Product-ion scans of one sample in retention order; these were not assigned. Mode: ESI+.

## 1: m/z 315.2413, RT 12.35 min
high [over 50%] at m/z 81.0702 / 95.0854 / 109.1013 / 121.1012 / 199.0757 / 227.0726.
mid [15 to 50%] at m/z 67.0536 / 69.0694 / 83.0850 / 93.0706 / 97.1014 / 107.0866 / 135.1176 / 149.0234 / 149.1311 / 153.0172 / 255.0654.
low [up to 15%] at m/z 79.0540 / 91.0561 / 123.1183 / 137.1307 / 228.0726.

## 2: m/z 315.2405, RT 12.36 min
high [over 50%] at m/z 81.0704 / 93.0694 / 95.0856 / 121.1008 / 227.0692.
mid [15 to 50%] at m/z 67.0541 / 69.0688 / 83.0847 / 91.0554 / 97.1001 / 107.0844 / 109.1010 / 123.1167 / 135.1171 / 149.0238 / 153.0186 / 199.0763 / 255.0656.
low [up to 15%] at m/z 119.0837 / 131.0874 / 149.1328 / 161.1343.

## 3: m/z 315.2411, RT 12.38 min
high [over 50%] at m/z 81.0701 / 95.0853 / 121.1004.
mid [15 to 50%] at m/z 67.0530 / 69.0695 / 79.0545 / 83.0850 / 93.0697 / 97.1015 / 107.0866 / 109.1031 / 135.1174 / 153.0144 / 199.0758 / 227.0728.
low [up to 15%] at m/z 119.0851 / 123.1172 / 131.0869 / 133.0995 / 149.0227 / 149.1316 / 159.1182.

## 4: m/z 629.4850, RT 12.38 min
high [over 50%] at m/z 315.2527.
mid [15 to 50%] at m/z 279.2339 / 297.2415 / 316.2516.
low [up to 15%] at m/z 133.0944 / 181.1234 / 233.2287 / 261.2272 / 279.0545 / 281.2303 / 298.2432.

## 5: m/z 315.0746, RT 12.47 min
high [over 50%] at m/z 300.0630.
mid [15 to 50%] at m/z 301.0662.
low [up to 15%] at m/z 299.0567.

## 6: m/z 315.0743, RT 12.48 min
high [over 50%] at m/z 300.0626.
mid [15 to 50%] at m/z 301.0663.
low [up to 15%] at m/z 272.0695 / 299.0550.

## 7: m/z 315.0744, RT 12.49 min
high [over 50%] at m/z 300.0627.
mid [15 to 50%] at m/z 301.0656.
low [up to 15%] at m/z 272.0677 / 299.0545.

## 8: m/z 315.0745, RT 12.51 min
high [over 50%] at m/z 300.0627.
mid [15 to 50%] at m/z 301.0652.
low [up to 15%] at m/z 272.0674 / 299.0542.

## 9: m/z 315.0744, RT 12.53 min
high [over 50%] at m/z 300.0627.
low [up to 15%] at m/z 272.0675 / 299.0558 / 301.0662.

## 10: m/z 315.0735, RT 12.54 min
high [over 50%] at m/z 300.0628.
mid [15 to 50%] at m/z 301.0659.
low [up to 15%] at m/z 272.0666 / 299.0555.

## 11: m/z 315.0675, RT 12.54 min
high [over 50%] at m/z 300.0627.
mid [15 to 50%] at m/z 301.0666.
low [up to 15%] at m/z 272.0671 / 299.0557.

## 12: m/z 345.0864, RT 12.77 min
high [over 50%] at m/z 330.0746.
mid [15 to 50%] at m/z 331.0800.
low [up to 15%] at m/z 302.0801 / 315.0443 / 329.0651.

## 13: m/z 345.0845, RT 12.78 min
high [over 50%] at m/z 330.0750.
mid [15 to 50%] at m/z 331.0747.
low [up to 15%] at m/z 167.0344 / 188.0390 / 255.0890 / 301.0535 / 315.0506 / 317.1218 / 329.0644 / 332.0851.

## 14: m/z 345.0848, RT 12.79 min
high [over 50%] at m/z 330.0732.
low [up to 15%] at m/z 133.1009 / 302.0965 / 315.0545 / 316.0557 / 316.7408 / 329.0832 / 331.0782 / 332.0798.

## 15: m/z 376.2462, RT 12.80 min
high [over 50%] at m/z 292.2002 / 302.1820.
mid [15 to 50%] at m/z 209.1273 / 218.1331 / 293.1852 / 294.2130 / 303.1874.

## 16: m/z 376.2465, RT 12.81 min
high [over 50%] at m/z 292.2007 / 302.1881.
mid [15 to 50%] at m/z 191.1101 / 209.1263 / 218.1325 / 293.1866 / 303.1852.
low [up to 15%] at m/z 134.0687 / 275.1767 / 275.2210 / 294.1865 / 358.2560 / 360.1603.

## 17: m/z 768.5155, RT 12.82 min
high [over 50%] at m/z 376.2551 / 393.2888.
mid [15 to 50%] at m/z 377.2573 / 394.2848.
low [up to 15%] at m/z 395.2988 / 672.7039.

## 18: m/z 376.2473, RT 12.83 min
high [over 50%] at m/z 292.2014 / 293.1862 / 302.1864.
mid [15 to 50%] at m/z 209.1292 / 275.1778 / 303.1897.
low [up to 15%] at m/z 86.9215 / 210.1278 / 218.1361 / 219.1281 / 294.1895 / 324.2432 / 358.2487 / 359.2459.

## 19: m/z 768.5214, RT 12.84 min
high [over 50%] at m/z 376.2560 / 393.2890.
mid [15 to 50%] at m/z 377.2623 / 394.2882.

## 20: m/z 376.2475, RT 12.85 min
high [over 50%] at m/z 292.2014 / 293.1908 / 302.1887.
mid [15 to 50%] at m/z 209.1278 / 303.1884 / 358.2425.
low [up to 15%] at m/z 125.0671 / 126.0518 / 208.1458 / 210.1237 / 218.1268 / 275.1738 / 294.1972 / 359.2586.

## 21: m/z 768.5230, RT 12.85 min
high [over 50%] at m/z 376.2590 / 393.2867.
mid [15 to 50%] at m/z 377.2623 / 394.2777.
low [up to 15%] at m/z 395.2765.

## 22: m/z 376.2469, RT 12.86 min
high [over 50%] at m/z 292.2016 / 293.1886 / 302.1865.
mid [15 to 50%] at m/z 209.1284 / 303.1891.
low [up to 15%] at m/z 208.1415 / 210.1139 / 218.1299 / 219.1112 / 275.1798 / 294.1802 / 358.2461 / 359.2651.

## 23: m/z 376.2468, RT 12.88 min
high [over 50%] at m/z 292.2022 / 293.1868 / 302.1872.
mid [15 to 50%] at m/z 209.1285 / 358.2522.
low [up to 15%] at m/z 125.0740 / 126.0540 / 208.1438 / 210.1170 / 218.1278 / 219.1073 / 274.1867 / 275.1758 / 294.1943 / 294.2505 / 303.1961 / 343.2386 / 359.2559.

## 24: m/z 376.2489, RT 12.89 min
high [over 50%] at m/z 292.1995 / 293.1883 / 302.1857.
mid [15 to 50%] at m/z 209.1266 / 275.1747 / 303.1959 / 358.2543.
low [up to 15%] at m/z 125.0699 / 210.1182 / 218.1316 / 219.1120 / 292.3281 / 294.1874 / 320.1889 / 343.2207.

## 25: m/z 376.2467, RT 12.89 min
high [over 50%] at m/z 292.2015 / 293.1890 / 302.1862.
mid [15 to 50%] at m/z 209.1289.
low [up to 15%] at m/z 125.0664 / 126.0533 / 208.1492 / 210.1195 / 218.1267 / 219.1097 / 275.1729 / 294.1843 / 303.1900 / 358.2502.

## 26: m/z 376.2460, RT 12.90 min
high [over 50%] at m/z 209.1267 / 292.2029 / 293.1896 / 302.1857.
mid [15 to 50%] at m/z 275.1750 / 303.1910 / 358.2511.
low [up to 15%] at m/z 126.0530 / 146.0195 / 208.1434 / 210.1129 / 218.1327 / 219.1114 / 219.1473 / 276.1820 / 293.2682 / 294.1896 / 302.3162 / 343.2256 / 359.2349.

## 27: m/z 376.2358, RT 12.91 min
high [over 50%] at m/z 292.2005 / 293.1868 / 302.1867.
mid [15 to 50%] at m/z 209.1265 / 218.1263 / 275.1713 / 303.1872.
low [up to 15%] at m/z 126.0531 / 191.1154 / 208.1400 / 210.1191 / 219.1042 / 274.1912 / 276.1836 / 294.1843 / 303.2409 / 358.2390.

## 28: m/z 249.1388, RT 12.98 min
high [over 50%] at m/z 95.0126 / 177.0545.
mid [15 to 50%] at m/z 83.0491 / 145.0295 / 147.0784.
low [up to 15%] at m/z 79.0564 / 81.0326 / 81.0705 / 91.0538 / 97.0622 / 106.0838 / 117.0345 / 117.0696 / 119.0905 / 121.0991 / 129.0666 / 149.0556.

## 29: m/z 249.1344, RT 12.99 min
high [over 50%] at m/z 95.0114 / 177.0546.
mid [15 to 50%] at m/z 83.0478 / 145.0269 / 147.0800.
low [up to 15%] at m/z 79.0539 / 81.0709 / 89.0402 / 96.0174 / 103.0620 / 117.0341 / 119.0844 / 121.1012 / 129.0738 / 133.1089 / 146.0347 / 149.0609 / 195.0605.

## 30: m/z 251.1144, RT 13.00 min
high [over 50%] at m/z 145.0282 / 177.0549.
mid [15 to 50%] at m/z 83.0488 / 95.0134 / 117.0344.
low [up to 15%] at m/z 81.0696 / 83.0825 / 84.0502 / 89.0397 / 93.0679 / 119.0897 / 121.1034 / 125.0529 / 134.0353 / 146.0341 / 147.0829 / 149.0615 / 178.0715.

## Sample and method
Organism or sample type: Eremophila alternifolia
Mass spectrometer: micrOTOF-Q II
Sample: material: leaf extract; setting: eremean; phylogenetic clade: ag
Dataset: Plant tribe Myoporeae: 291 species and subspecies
